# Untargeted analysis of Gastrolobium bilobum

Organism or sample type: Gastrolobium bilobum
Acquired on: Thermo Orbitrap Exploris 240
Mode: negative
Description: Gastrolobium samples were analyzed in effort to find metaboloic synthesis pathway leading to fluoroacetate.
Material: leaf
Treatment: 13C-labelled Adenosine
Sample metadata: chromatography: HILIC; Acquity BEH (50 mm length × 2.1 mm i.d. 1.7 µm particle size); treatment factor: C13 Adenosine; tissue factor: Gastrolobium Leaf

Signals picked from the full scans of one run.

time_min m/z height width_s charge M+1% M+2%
0.80 357.098 2.3e5 4 - - -
0.80 115.040 9.6e4 4 - - -
0.80 498.024 8.9e4 7 - - -
0.80 348.034 6.3e4 7 - - -
0.81 249.044 2.3e5 8 - - -
0.81 365.092 1.2e5 4 - - -
0.81 233.943 1.3e5 8 - - -
0.81 358.101 5.1e4 5 - - -
0.82 363.081 8.0e4 4 - - -
0.82 337.070 2.4e5 4 1 16 36
0.82 415.086 9.2e4 4 - - -
0.83 66.010 9.7e4 1 - - -
0.83 227.060 5.2e4 1 - - -
0.84 234.832 7.7e4 3 - - -
0.85 113.989 7.3e4 16 - - -
0.85 279.978 6.0e4 2 - - -
0.85 262.975 1.3e5 8 - - -
0.86 233.972 6.0e5 7 1 12 4
0.86 135.044 1.3e5 7 - - -
0.86 345.119 8.2e4 3 - - -
0.86 198.040 1.2e5 7 - - -
0.86 287.150 7.2e4 3 - - -
0.86 294.073 6.9e4 7 - - -
0.86 318.940 5.1e4 6 - - -
0.87 180.053 1.9e5 7 - - -
0.87 448.183 7.7e4 4 - - -
0.87 320.981 6.3e4 7 - - -
0.87 198.046 3.2e5 7 - - -
0.87 153.869 6.2e4 4 - - -
0.87 235.058 2.5e5 3 - - -
0.87 431.192 5.9e4 5 - - -
0.88 231.945 1.8e5 9 - - -
0.89 190.044 7.2e4 3 - - -
0.89 128.960 1.7e5 27 - - -
0.89 252.946 5.1e4 6 - - -
0.89 274.019 5.6e4 3 - - -
0.89 377.008 5.4e4 8 - - -
0.89 100.004 4.2e5 2 - - -
0.89 157.014 1.8e5 3 - - -
0.90 72.993 2.1e5 4 - - -
